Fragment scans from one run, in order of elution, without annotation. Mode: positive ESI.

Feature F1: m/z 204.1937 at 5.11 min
{"ions": {"162.1273": 1, "204.1938": 100}}

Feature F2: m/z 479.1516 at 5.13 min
{"ions": {"97.0112": 100, "215.2042": 4, "479.1521": 7}}

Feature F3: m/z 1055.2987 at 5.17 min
{"ions": {"73.0474": 45, "91.0580": 47, "149.0453": 24, "167.0557": 52, "221.0851": 25, "225.0430": 44, "239.0952": 74, "240.0958": 23, "285.0103": 31, "299.0621": 100, "300.0626": 39, "344.9757": 16, "355.0704": 70, "356.0712": 38, "359.0288": 57, "360.0291": 27, "415.0377": 16, "429.0915": 12}}

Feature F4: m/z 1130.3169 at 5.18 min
{"ions": {"91.0580": 50, "149.0451": 37, "167.0558": 67, "221.0847": 34, "225.0433": 71, "239.0954": 98, "240.0963": 22, "285.0101": 45, "299.0620": 100, "300.0631": 30, "301.0609": 26, "355.0699": 83, "356.0703": 37, "357.0686": 21, "359.0289": 87, "360.0293": 32, "361.0261": 25, "429.0889": 22}}

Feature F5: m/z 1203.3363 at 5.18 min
{"ions": {"91.0579": 32, "149.0450": 31, "167.0557": 56, "221.0853": 26, "225.0430": 57, "239.0954": 86, "240.0956": 21, "285.0097": 29, "299.0619": 100, "300.0623": 30, "344.9780": 12, "355.0705": 55, "356.0698": 24, "359.0291": 65, "360.0304": 28, "415.0383": 15, "429.0881": 16, "1186.3385": 67}}

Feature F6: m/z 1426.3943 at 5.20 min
{"ions": {"149.0451": 29, "167.0558": 59, "221.0851": 33, "225.0434": 61, "239.0954": 94, "240.0971": 16, "281.0519": 15, "285.0104": 31, "299.0621": 100, "300.0625": 20, "344.9765": 12, "355.0699": 47, "356.0720": 19, "359.0286": 70, "360.0304": 19, "361.0275": 15, "415.0385": 12, "708.3558": 15}}

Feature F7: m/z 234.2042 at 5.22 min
{"ions": {"234.1041": 1, "234.2043": 100}}

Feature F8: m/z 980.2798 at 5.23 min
{"ions": {"73.0475": 32, "91.0578": 40, "149.0452": 22, "167.0558": 45, "221.0846": 18, "225.0431": 42, "239.0953": 63, "281.0534": 11, "285.0106": 20, "295.1046": 6, "299.0620": 100, "341.0203": 9, "344.9771": 15, "355.0698": 50, "359.0285": 77, "415.0370": 19, "418.9967": 7, "429.0900": 19}}

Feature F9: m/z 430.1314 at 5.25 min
{"ions": {"97.0112": 100, "430.1319": 6}}

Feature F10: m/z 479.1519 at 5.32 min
{"ions": {"97.0112": 100, "479.1515": 7}}

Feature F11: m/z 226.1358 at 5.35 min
{"ions": {"81.0705": 1, "83.0862": 1, "95.0861": 1, "107.0859": 1, "151.0892": 1, "163.1482": 1, "173.1327": 1, "180.1750": 1, "208.1241": 1, "208.1695": 1, "226.1358": 100}}

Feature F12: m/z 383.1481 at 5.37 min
{"ions": {"81.0706": 1, "83.0862": 1, "95.0861": 1, "109.1016": 1, "210.0905": 1, "327.0791": 1, "343.1357": 30, "360.0296": 1, "363.1417": 14, "383.1482": 100}}

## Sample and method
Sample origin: Danio rerio
Instrument: Thermo Q Exactive HF-X Orbitrap
Preparation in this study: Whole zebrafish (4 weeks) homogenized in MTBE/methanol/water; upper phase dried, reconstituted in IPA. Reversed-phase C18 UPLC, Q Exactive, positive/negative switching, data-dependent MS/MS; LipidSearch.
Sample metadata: material: muscle; time: 4 weeks; method: reversed phase C18, positive/negative switching, lipidomics; genotype: tango2 mutant; chromatography: Reversed phase; ACQUITY UPLC BEH C18 (100 x 2.1mm,1.7um)
Project: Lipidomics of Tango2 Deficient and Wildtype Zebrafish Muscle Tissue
